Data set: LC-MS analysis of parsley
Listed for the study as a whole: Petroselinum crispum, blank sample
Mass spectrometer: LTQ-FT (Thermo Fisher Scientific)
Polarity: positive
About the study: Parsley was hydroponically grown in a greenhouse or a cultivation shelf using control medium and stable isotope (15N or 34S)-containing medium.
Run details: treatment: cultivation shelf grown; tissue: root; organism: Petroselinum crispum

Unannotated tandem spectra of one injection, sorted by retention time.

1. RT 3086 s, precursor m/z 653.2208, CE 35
520.1756 ... 100 / 272.1184 ... 93 / 271.0827 ... 92 / 519.1780 ... 24 / 521.2026 ... 19 / 273.2086 ... 12 / 566.1522 ... 9 / 323.1320 ... 8 / 313.0734 ... 7 / 505.3381 ... 6 / 476.3052 ... 5 / 634.2603 ... 5 / 434.1476 ... 5 / 635.2425 ... 4 / 623.2383 ... 4 / 404.2969 ... 3

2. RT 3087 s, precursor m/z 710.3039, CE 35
552.3126 ... 100 / 693.4423 ... 58 / 666.3605 ... 45 / 692.5290 ... 26 / 564.3370 ... 26 / 649.4186 ... 22 / 635.5408 ... 18 / 674.3469 ... 14 / 581.4362 ... 12 / 648.2057 ... 11 / 520.3662 ... 11 / 580.5815 ... 8 / 691.4427 ... 7 / 403.2592 ... 6 / 391.2061 ... 5 / 634.9387 ... 5 / 617.4398 ... 4 / 562.6026 ... 4 / 579.7863 ... 4 / 672.7889 ... 4 / 599.4896 ... 4 / 631.1362 ... 4

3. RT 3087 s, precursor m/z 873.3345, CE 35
744.3181 ... 100 / 726.4158 ... 77 / 855.5672 ... 76 / 743.3668 ... 62 / 725.3820 ... 55 / 828.2979 ... 52 / 597.3857 ... 46 / 854.5470 ... 38 / 829.5260 ... 22 / 453.3612 ... 21 / 708.3923 ... 20 / 742.6812 ... 19 / 565.3829 ... 18 / 615.2242 ... 18 / 811.5281 ... 15 / 837.3369 ... 15 / 419.2662 ... 14 / 579.3831 ... 14 / 564.4404 ... 14 / 724.3646 ... 11 / 566.3973 ... 10 / 797.5358 ... 9

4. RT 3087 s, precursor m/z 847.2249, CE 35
519.2020 ... 100 / 271.1571 ... 81 / 829.3224 ... 45 / 581.3365 ... 21 / 563.2722 ... 20 / 811.2173 ... 16 / 433.0889 ... 11 / 828.6803 ... 10 / 545.3683 ... 9 / 313.2756 ... 4 / 599.2853 ... 3 / 793.0228 ... 3

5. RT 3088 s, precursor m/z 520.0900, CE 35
271.0298 ... 100 / 502.2733 ... 53 / 272.1805 ... 35 / 501.3366 ... 28 / 343.1251 ... 13 / 487.1639 ... 10 / 433.2488 ... 9 / 488.3310 ... 6 / 475.2324 ... 5 / 344.1167 ... 4 / 308.0954 ... 3 / 329.2300 ... 3

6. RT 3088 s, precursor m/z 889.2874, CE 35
870.4312 ... 100 / 871.2785 ... 61 / 760.3939 ... 58 / 741.4031 ... 55 / 742.3406 ... 53 / 615.5402 ... 27 / 850.1003 ... 24 / 727.0754 ... 22 / 746.3137 ... 21 / 750.8513 ... 20 / 433.2795 ... 19 / 582.4800 ... 18 / 734.3081 ... 17 / 831.0561 ... 17 / 743.4367 ... 17 / 758.2708 ... 17 / 809.2927 ... 17 / 381.3077 ... 16 / 776.8533 ... 15 / 613.3024 ... 14 / 550.2065 ... 14 / 595.5966 ... 14

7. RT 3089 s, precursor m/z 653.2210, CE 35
271.0833 ... 100 / 520.2222 ... 94 / 272.0847 ... 85 / 519.3521 ... 34 / 521.1784 ... 19 / 273.0665 ... 12 / 566.1396 ... 9 / 323.2283 ... 6 / 434.2537 ... 6 / 634.2553 ... 5 / 623.2000 ... 4 / 635.3438 ... 4 / 313.0375 ... 4 / 505.4016 ... 3 / 433.1313 ... 3 / 476.2429 ... 3

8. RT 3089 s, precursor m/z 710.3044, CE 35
552.3548 ... 100 / 693.4055 ... 65 / 666.4218 ... 42 / 692.6397 ... 38 / 649.3936 ... 26 / 520.3812 ... 23 / 635.4641 ... 18 / 674.4625 ... 15 / 581.3704 ... 15 / 564.4300 ... 12 / 648.5318 ... 10 / 580.2685 ... 6 / 691.4507 ... 6 / 607.3336 ... 5 / 617.4100 ... 5 / 618.3907 ... 5 / 563.4242 ... 4 / 599.2772 ... 4 / 391.3169 ... 4 / 620.1459 ... 4 / 600.3673 ... 4 / 589.3691 ... 4

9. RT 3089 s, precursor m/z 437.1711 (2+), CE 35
428.3414 ... 100 / 363.8620 ... 23 / 363.0913 ... 10 / 582.2398 ... 8 / 399.4541 ... 7 / 372.9676 ... 5 / 308.0813 ... 5 / 372.1973 ... 4 / 145.0550 ... 4

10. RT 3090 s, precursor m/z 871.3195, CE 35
742.3456 ... 100 / 724.3447 ... 81 / 827.4328 ... 63 / 853.5716 ... 48 / 564.2927 ... 36 / 563.3259 ... 34 / 741.4830 ... 33 / 852.8696 ... 19 / 809.5073 ... 14 / 562.3286 ... 13 / 796.5576 ... 13 / 435.2667 ... 12 / 595.5098 ... 11 / 698.4763 ... 8 / 810.5145 ... 6 / 667.3788 ... 6 / 613.3089 ... 5 / 795.9229 ... 5 / 417.3618 ... 5 / 649.3431 ... 4 / 546.4149 ... 4

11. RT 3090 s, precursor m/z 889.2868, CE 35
871.3802 ... 100 / 870.4370 ... 66 / 759.4931 ... 66 / 760.2748 ... 51 / 742.5563 ... 46 / 613.2540 ... 43 / 614.5451 ... 33 / 846.8527 ... 27 / 581.2913 ... 24 / 301.0507 ... 23 / 630.2998 ... 19 / 702.4230 ... 18 / 273.2125 ... 17 / 737.0435 ... 17 / 549.3726 ... 16 / 741.4555 ... 16 / 597.3672 ... 15 / 596.2882 ... 15 / 464.5444 ... 14 / 638.9500 ... 14 / 701.4025 ... 14 / 828.5818 ... 14

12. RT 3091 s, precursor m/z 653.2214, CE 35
520.1995 ... 100 / 272.1129 ... 95 / 271.0647 ... 93 / 519.1784 ... 21 / 521.2661 ... 19 / 273.0969 ... 12 / 566.1784 ... 10 / 313.0448 ... 5 / 323.2686 ... 5 / 635.1671 ... 5 / 434.2471 ... 5 / 476.2305 ... 5 / 433.2582 ... 3

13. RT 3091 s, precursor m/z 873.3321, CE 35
726.4406 ... 100 / 743.3677 ... 91 / 744.3735 ... 82 / 855.4760 ... 77 / 828.4529 ... 70 / 725.4182 ... 51 / 854.4230 ... 37 / 597.4266 ... 30 / 827.8192 ... 28 / 453.3696 ... 21 / 742.4046 ... 21 / 810.4031 ... 19 / 724.6805 ... 19 / 615.4290 ... 19 / 596.7695 ... 18 / 699.4103 ... 17 / 811.4922 ... 17 / 797.3538 ... 17 / 565.2672 ... 16 / 419.1102 ... 13 / 579.3258 ... 13 / 837.2256 ... 11

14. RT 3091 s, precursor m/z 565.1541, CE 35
271.0778 ... 100 / 433.0699 ... 51 / 435.2875 ... 4

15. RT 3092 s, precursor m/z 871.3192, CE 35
742.3550 ... 100 / 724.4016 ... 86 / 827.5084 ... 60 / 853.4306 ... 58 / 741.5756 ... 33 / 563.3486 ... 24 / 564.3986 ... 22 / 698.2202 ... 19 / 562.4141 ... 17 / 796.4780 ... 17 / 809.3735 ... 12 / 435.3482 ... 12 / 595.3055 ... 11 / 613.2687 ... 8 / 852.5693 ... 7 / 546.2600 ... 7 / 417.3360 ... 6 / 795.6299 ... 4 / 826.8757 ... 4 / 667.4531 ... 3 / 723.3445 ... 3 / 740.2972 ... 3

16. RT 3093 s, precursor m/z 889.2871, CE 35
870.7281 ... 100 / 759.9431 ... 60 / 761.0489 ... 53 / 742.3542 ... 42 / 871.5090 ... 36 / 723.2877 ... 27 / 844.5533 ... 24 / 823.3072 ... 23 / 826.7604 ... 23 / 866.5324 ... 23 / 727.3964 ... 21 / 563.5767 ... 21 / 853.4075 ... 18 / 841.5412 ... 18 / 743.4523 ... 18 / 724.3247 ... 17 / 845.5222 ... 17 / 387.1549 ... 16 / 808.8964 ... 16 / 581.6000 ... 16 / 740.9307 ... 16 / 852.6409 ... 15

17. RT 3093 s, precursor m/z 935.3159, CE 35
271.1905 ... 100 / 889.2040 ... 83 / 433.1614 ... 71 / 727.3619 ... 39 / 773.3252 ... 29 / 709.3600 ... 19 / 916.1657 ... 17 / 917.3081 ... 17 / 871.2187 ... 14 / 824.1145 ... 12 / 456.9213 ... 10 / 853.3332 ... 9 / 691.2731 ... 9 / 842.5926 ... 8 / 283.1969 ... 8 / 439.2451 ... 8 / 772.2667 ... 7 / 890.0827 ... 7 / 787.3803 ... 6 / 853.9661 ... 6 / 313.1013 ... 5 / 835.4349 ... 5

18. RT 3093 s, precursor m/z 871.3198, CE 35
742.3338 ... 100 / 724.3472 ... 85 / 827.4763 ... 74 / 853.3978 ... 48 / 564.3558 ... 31 / 563.4278 ... 28 / 796.5050 ... 20 / 562.4915 ... 20 / 698.5510 ... 13 / 435.2872 ... 13 / 741.3498 ... 13 / 809.5170 ... 11 / 680.3860 ... 9 / 613.3588 ... 7 / 546.3853 ... 7 / 595.5355 ... 7 / 826.7623 ... 6 / 852.2416 ... 6 / 417.3815 ... 6 / 740.3755 ... 5 / 520.4014 ... 5 / 697.9388 ... 5

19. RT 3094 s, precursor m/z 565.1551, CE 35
271.0884 ... 100 / 433.0886 ... 44 / 403.0658 ... 4 / 547.2128 ... 4 / 435.2549 ... 3

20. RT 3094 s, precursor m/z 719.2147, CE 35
271.0994 ... 100 / 433.1533 ... 54 / 557.2647 ... 7 / 701.4374 ... 5

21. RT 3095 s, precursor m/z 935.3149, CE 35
271.1216 ... 100 / 889.2264 ... 69 / 433.1710 ... 58 / 727.2293 ... 44 / 773.4188 ... 18 / 871.4073 ... 16 / 772.7377 ... 14 / 457.0893 ... 12 / 709.4067 ... 10 / 439.2298 ... 9 / 917.4114 ... 9 / 691.4456 ... 9 / 853.2116 ... 9 / 916.7204 ... 8 / 899.1820 ... 7 / 787.5245 ... 6 / 835.2292 ... 6 / 313.1819 ... 5 / 806.0658 ... 5 / 831.4307 ... 5 / 762.3826 ... 4 / 845.1358 ... 4

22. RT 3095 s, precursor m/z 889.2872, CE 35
742.3337 ... 100 / 871.4143 ... 85 / 760.2402 ... 72 / 613.2391 ... 33 / 823.7618 ... 32 / 791.3010 ... 31 / 761.4723 ... 30 / 614.2106 ... 26 / 631.4141 ... 24 / 564.4438 ... 21 / 271.0767 ... 21 / 706.9388 ... 19 / 709.0897 ... 19 / 387.1784 ... 17 / 859.0247 ... 17 / 797.5815 ... 15 / 853.8817 ... 15 / 802.6985 ... 14 / 753.4829 ... 13 / 827.5306 ... 13 / 582.6016 ... 13 / 872.8700 ... 13

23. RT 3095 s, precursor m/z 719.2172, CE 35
271.1799 ... 100 / 433.0700 ... 49 / 557.3387 ... 12

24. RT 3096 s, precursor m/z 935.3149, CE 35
271.1040 ... 100 / 889.2231 ... 64 / 433.2156 ... 63 / 727.3010 ... 25 / 773.3235 ... 16 / 709.3444 ... 10 / 853.2401 ... 10 / 457.1512 ... 9 / 439.2257 ... 8 / 871.3842 ... 8 / 917.4786 ... 7 / 691.3308 ... 5 / 313.1631 ... 4 / 890.2776 ... 4 / 565.3560 ... 3

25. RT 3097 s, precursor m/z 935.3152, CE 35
271.1566 ... 100 / 889.2456 ... 54 / 433.2122 ... 50 / 727.2448 ... 32 / 773.2510 ... 21 / 565.3714 ... 15 / 916.4157 ... 11 / 917.3882 ... 9 / 871.2479 ... 9 / 691.2242 ... 7 / 439.2148 ... 6 / 787.4157 ... 5 / 313.2160 ... 5 / 547.3034 ... 5 / 367.2293 ... 4 / 898.2936 ... 4 / 853.4464 ... 4 / 353.4281 ... 4 / 415.3539 ... 3 / 806.2830 ... 3 / 889.9794 ... 3 / 420.9228 ... 3

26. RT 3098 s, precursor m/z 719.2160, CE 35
271.1304 ... 100 / 433.0992 ... 50 / 557.3159 ... 8

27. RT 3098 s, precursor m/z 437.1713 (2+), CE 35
362.8491 ... 100 / 428.2472 ... 90 / 363.7287 ... 46 / 308.1012 ... 44 / 398.8895 ... 35 / 371.6741 ... 26 / 564.2968 ... 25 / 427.4188 ... 23 / 414.4082 ... 21 / 372.5253 ... 15 / 582.3840 ... 12 / 565.3169 ... 9 / 742.3439 ... 8 / 405.6148 ... 8 / 399.8739 ... 7 / 418.3588 ... 7 / 309.1591 ... 6 / 390.7611 ... 5 / 179.0734 ... 5 / 349.9608 ... 5 / 145.0561 ... 5 / 417.2647 ... 5

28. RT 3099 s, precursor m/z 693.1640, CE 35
271.0745 ... 100 / 519.1456 ... 34 / 607.2192 ... 18 / 649.2593 ... 5 / 675.3550 ... 4 / 475.1875 ... 4

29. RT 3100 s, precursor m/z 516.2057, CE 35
205.1289 ... 100 / 498.4641 ... 13 / 497.5798 ... 10 / 294.9675 ... 7 / 365.9762 ... 6 / 507.1149 ... 5 / 366.8979 ... 5 / 480.4438 ... 4 / 451.7960 ... 3

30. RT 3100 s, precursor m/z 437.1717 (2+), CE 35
362.8337 ... 100 / 428.2142 ... 97 / 363.7466 ... 48 / 308.1244 ... 42 / 398.9247 ... 36 / 427.4196 ... 31 / 414.3789 ... 27 / 371.8136 ... 27 / 564.2646 ... 25 / 582.2470 ... 14 / 565.2642 ... 10 / 372.7895 ... 8 / 399.7818 ... 8 / 376.4748 ... 8 / 742.3780 ... 8 / 418.3248 ... 8 / 417.3424 ... 7 / 145.0127 ... 7 / 179.0123 ... 6 / 546.2916 ... 6 / 353.8590 ... 6 / 405.6067 ... 6

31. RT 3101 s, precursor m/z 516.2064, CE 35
205.1147 ... 100 / 498.3320 ... 15 / 336.7564 ... 6 / 497.3207 ... 6 / 335.8294 ... 4 / 187.0439 ... 4 / 365.3587 ... 3 / 294.9305 ... 3

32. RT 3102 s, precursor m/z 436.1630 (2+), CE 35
362.7852 ... 100 / 427.3073 ... 52 / 308.1267 ... 45 / 398.7543 ... 34 / 414.4041 ... 33 / 371.7146 ... 32 / 564.3129 ... 29 / 397.8104 ... 11 / 399.3872 ... 10 / 417.2862 ... 10 / 742.4136 ... 9 / 418.3492 ... 8 / 565.2408 ... 8 / 349.6833 ... 7 / 376.5730 ... 7 / 178.9577 ... 6 / 724.3268 ... 6 / 546.3297 ... 5 / 130.0534 ... 5 / 426.4373 ... 5 / 260.2277 ... 5 / 234.0669 ... 5

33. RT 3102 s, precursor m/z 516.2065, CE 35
205.1068 ... 100 / 498.3198 ... 14 / 336.8624 ... 10 / 366.4260 ... 7 / 336.2019 ... 6 / 497.3080 ... 6 / 295.0575 ... 4 / 258.7098 ... 4 / 186.9229 ... 4

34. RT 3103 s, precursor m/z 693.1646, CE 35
271.0728 ... 100 / 519.1867 ... 36 / 607.1868 ... 15 / 675.3657 ... 5 / 445.2864 ... 3 / 501.2062 ... 3 / 649.3333 ... 3 / 475.2023 ... 3

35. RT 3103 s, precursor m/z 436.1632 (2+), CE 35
362.7935 ... 100 / 427.1836 ... 68 / 398.7106 ... 50 / 308.1344 ... 41 / 564.3153 ... 34 / 371.9136 ... 32 / 414.2786 ... 30 / 427.8066 ... 12 / 418.3694 ... 10 / 234.1964 ... 9 / 397.8181 ... 9 / 546.3862 ... 9 / 376.8152 ... 8 / 565.2629 ... 8 / 414.8982 ... 7 / 260.2676 ... 7 / 417.3365 ... 7 / 376.0125 ... 7 / 349.8183 ... 7 / 179.1029 ... 6 / 636.4132 ... 6 / 320.2391 ... 6

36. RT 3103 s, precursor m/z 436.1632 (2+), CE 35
428.1374 ... 100 / 362.8785 ... 90 / 427.2390 ... 55 / 398.8924 ... 51 / 363.7779 ... 50 / 414.3976 ... 49 / 308.0843 ... 45 / 371.7961 ... 36 / 564.2713 ... 29 / 582.3301 ... 15 / 565.3094 ... 15 / 372.7304 ... 10 / 405.5763 ... 9 / 375.9720 ... 9 / 399.7770 ... 9 / 376.8685 ... 8 / 418.3788 ... 8 / 354.5133 ... 7 / 349.6758 ... 7 / 179.0811 ... 7 / 415.3724 ... 7 / 742.2783 ... 7

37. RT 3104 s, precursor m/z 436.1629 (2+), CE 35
362.7599 ... 100 / 427.3034 ... 89 / 398.7874 ... 55 / 308.2122 ... 41 / 414.2478 ... 38 / 564.3338 ... 36 / 371.6331 ... 34 / 376.5782 ... 14 / 397.8556 ... 13 / 349.6817 ... 11 / 417.2585 ... 10 / 353.7280 ... 10 / 418.3184 ... 10 / 565.3463 ... 9 / 742.2853 ... 8 / 260.1928 ... 7 / 320.1219 ... 7 / 234.1570 ... 6 / 636.4836 ... 6 / 724.2716 ... 6 / 179.0900 ... 5 / 235.1779 ... 5

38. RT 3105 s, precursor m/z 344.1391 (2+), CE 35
335.1420 ... 100 / 325.2830 ... 5 / 326.3098 ... 5

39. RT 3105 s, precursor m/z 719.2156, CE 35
271.1042 ... 100 / 433.1002 ... 57 / 272.1929 ... 15 / 434.2095 ... 11 / 557.2378 ... 10

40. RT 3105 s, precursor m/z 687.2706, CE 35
669.2562 ... 100 / 540.3528 ... 28 / 625.3046 ... 24 / 496.3495 ... 12 / 651.4393 ... 10 / 558.3495 ... 9 / 607.3682 ... 8 / 522.3621 ... 7 / 453.1024 ... 7 / 557.7073 ... 6 / 478.3724 ... 4 / 539.7314 ... 3

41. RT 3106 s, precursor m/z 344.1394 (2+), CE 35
335.1822 ... 100 / 325.2731 ... 6 / 326.3189 ... 5

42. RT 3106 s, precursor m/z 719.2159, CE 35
271.0819 ... 100 / 433.0998 ... 59 / 272.1462 ... 15 / 434.2284 ... 12 / 557.2756 ... 9

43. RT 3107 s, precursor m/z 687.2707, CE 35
669.2465 ... 100 / 540.4036 ... 26 / 625.4208 ... 18 / 558.2220 ... 10 / 651.5037 ... 8 / 496.4102 ... 8 / 607.2763 ... 8 / 522.2890 ... 7 / 453.2734 ... 6 / 478.3990 ... 6 / 362.2216 ... 5 / 539.7596 ... 4 / 582.4725 ... 3 / 624.5441 ... 3

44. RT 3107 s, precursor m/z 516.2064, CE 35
206.0232 ... 100 / 205.0991 ... 100 / 499.2458 ... 92 / 487.2859 ... 29 / 343.3629 ... 26 / 498.1985 ... 25 / 341.3198 ... 23 / 507.6860 ... 21 / 479.5639 ... 19 / 378.1650 ... 17 / 500.1750 ... 16 / 452.1590 ... 15 / 337.3005 ... 15 / 367.6575 ... 15 / 427.4596 ... 13 / 485.2964 ... 12 / 471.4850 ... 12 / 469.9222 ... 11 / 508.3619 ... 11 / 338.0056 ... 11 / 336.2823 ... 11 / 452.8271 ... 10

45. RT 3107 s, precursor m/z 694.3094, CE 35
271.0663 ... 100 / 272.1653 ... 74 / 676.3856 ... 39 / 520.2559 ... 38 / 516.3286 ... 33 / 360.2499 ... 32 / 519.1458 ... 29 / 677.4348 ... 26 / 351.3008 ... 26 / 565.5068 ... 18 / 608.2053 ... 16 / 333.2166 ... 15 / 498.3306 ... 13 / 548.3924 ... 13 / 443.3096 ... 11 / 369.2332 ... 10 / 403.3506 ... 10 / 387.2072 ... 10 / 371.2973 ... 9 / 370.2336 ... 9 / 650.3721 ... 8 / 607.1039 ... 8

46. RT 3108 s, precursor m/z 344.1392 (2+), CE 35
335.1453 ... 100 / 325.3046 ... 9 / 326.2635 ... 5

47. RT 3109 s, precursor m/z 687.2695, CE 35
669.3534 ... 100 / 625.3665 ... 25 / 540.3772 ... 24 / 558.3149 ... 15 / 668.5079 ... 14 / 496.4048 ... 10 / 453.3648 ... 8 / 607.4818 ... 8 / 651.3184 ... 8 / 522.3818 ... 7 / 548.2458 ... 4 / 478.2686 ... 4 / 419.3753 ... 4 / 613.6232 ... 3 / 541.5293 ... 3

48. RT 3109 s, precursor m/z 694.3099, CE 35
271.0605 ... 100 / 676.5013 ... 68 / 272.1720 ... 66 / 360.2681 ... 42 / 516.3447 ... 40 / 520.1440 ... 34 / 351.1721 ... 34 / 677.4242 ... 31 / 519.1318 ... 31 / 608.1566 ... 23 / 548.4847 ... 19 / 565.4251 ... 19 / 333.3055 ... 15 / 403.2404 ... 15 / 371.4280 ... 15 / 650.4177 ... 15 / 498.4224 ... 13 / 369.3395 ... 13 / 443.2632 ... 12 / 632.3892 ... 11 / 316.2097 ... 9 / 387.3785 ... 9

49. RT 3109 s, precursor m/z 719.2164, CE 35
271.1053 ... 100 / 433.1218 ... 51 / 272.0895 ... 22 / 434.1880 ... 11 / 557.2737 ... 9

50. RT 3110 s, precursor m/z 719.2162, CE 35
271.0708 ... 100 / 433.1271 ... 41 / 272.1543 ... 18 / 434.1345 ... 11 / 559.3257 ... 10

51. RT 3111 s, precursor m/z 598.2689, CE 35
424.8494 ... 100 / 406.9841 ... 68 / 389.0703 ... 37 / 230.9776 ... 23 / 249.0512 ... 17 / 580.2265 ... 10 / 579.2795 ... 10 / 302.9933 ... 9 / 260.9953 ... 5 / 450.2400 ... 5 / 370.9249 ... 4 / 565.4379 ... 4 / 451.2316 ... 4 / 419.4788 ... 4 / 406.0749 ... 3

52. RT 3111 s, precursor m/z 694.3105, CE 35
270.9993 ... 100 / 676.4268 ... 68 / 272.1591 ... 60 / 360.0930 ... 46 / 516.3925 ... 44 / 351.2318 ... 36 / 677.4796 ... 35 / 548.2889 ... 34 / 520.1385 ... 33 / 519.2200 ... 32 / 498.3366 ... 22 / 371.3542 ... 19 / 333.3497 ... 17 / 454.3835 ... 17 / 403.4099 ... 16 / 443.3405 ... 16 / 608.2144 ... 16 / 650.5085 ... 14 / 532.2200 ... 14 / 288.2852 ... 13 / 565.0694 ... 13 / 369.3284 ... 13

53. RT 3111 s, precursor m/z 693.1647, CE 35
315.1574 ... 100 / 563.1702 ... 41 / 271.1397 ... 11 / 676.3850 ... 10 / 360.2725 ... 8 / 677.4437 ... 8 / 519.2552 ... 7 / 477.1664 ... 7 / 299.1254 ... 7 / 609.2214 ... 6 / 272.1141 ... 6 / 351.2549 ... 6 / 516.3489 ... 5 / 520.2115 ... 5 / 548.3502 ... 5 / 565.4025 ... 3 / 333.3420 ... 3 / 498.3837 ... 3

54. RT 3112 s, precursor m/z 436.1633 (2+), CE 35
427.3952 ... 100 / 362.8340 ... 56 / 398.8700 ... 39 / 371.7687 ... 36 / 414.4297 ... 27 / 308.1454 ... 18 / 564.2629 ... 15 / 418.3833 ... 9 / 565.3225 ... 6 / 260.2315 ... 6 / 376.6715 ... 5 / 389.9712 ... 5 / 320.2578 ... 5 / 349.6961 ... 5 / 363.7863 ... 4 / 375.8522 ... 4 / 130.0400 ... 4 / 546.2479 ... 3 / 354.2798 ... 3 / 724.4016 ... 3

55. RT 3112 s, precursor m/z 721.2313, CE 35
271.0776 ... 100 / 433.1360 ... 45 / 559.2612 ... 11 / 272.1720 ... 6 / 434.1246 ... 4

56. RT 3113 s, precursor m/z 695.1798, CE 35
315.1378 ... 100 / 563.2501 ... 43 / 299.0794 ... 7 / 609.2353 ... 6 / 271.0426 ... 5 / 519.2010 ... 5 / 677.5452 ... 4 / 676.5385 ... 4 / 477.2449 ... 4 / 360.2317 ... 3

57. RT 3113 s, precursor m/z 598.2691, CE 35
424.9025 ... 100 / 407.0637 ... 69 / 389.0660 ... 32 / 230.9931 ... 27 / 248.9266 ... 25 / 424.2184 ... 21 / 406.2095 ... 12 / 580.2676 ... 10 / 303.0053 ... 10 / 579.2936 ... 7 / 370.8997 ... 5 / 260.8278 ... 4 / 565.3085 ... 4

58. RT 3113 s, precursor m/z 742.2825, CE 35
724.2776 ... 100 / 595.3244 ... 27 / 706.3077 ... 22 / 577.4556 ... 10 / 579.4438 ... 4 / 613.4996 ... 4 / 492.3868 ... 4

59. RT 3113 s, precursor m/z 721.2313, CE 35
271.0703 ... 100 / 433.1274 ... 49 / 272.1171 ... 22 / 434.1415 ... 15 / 559.3117 ... 11 / 560.3776 ... 6

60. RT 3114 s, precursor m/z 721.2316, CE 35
271.0923 ... 100 / 433.1208 ... 46 / 559.2784 ... 10

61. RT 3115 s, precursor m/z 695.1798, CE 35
315.1272 ... 100 / 563.2778 ... 37 / 299.1091 ... 8 / 609.3066 ... 8 / 477.1994 ... 6 / 519.2513 ... 4

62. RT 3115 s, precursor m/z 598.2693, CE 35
424.7906 ... 100 / 406.8818 ... 63 / 388.9603 ... 38 / 230.9771 ... 25 / 248.7756 ... 22 / 302.9279 ... 9 / 579.3925 ... 6 / 580.4562 ... 6 / 320.9062 ... 5 / 371.0902 ... 5

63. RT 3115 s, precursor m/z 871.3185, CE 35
827.3945 ... 100 / 564.3849 ... 84 / 853.4120 ... 52 / 742.3837 ... 49 / 724.3517 ... 47 / 435.3197 ... 33 / 698.3618 ... 25 / 809.4269 ... 23 / 563.5966 ... 23 / 741.7153 ... 20 / 796.6111 ... 12 / 810.4783 ... 10 / 852.6406 ... 9 / 791.5323 ... 8 / 417.2829 ... 8 / 562.5635 ... 7 / 546.3154 ... 6 / 502.3544 ... 6 / 595.3552 ... 6 / 566.5300 ... 5 / 613.3082 ... 4 / 649.2078 ... 4
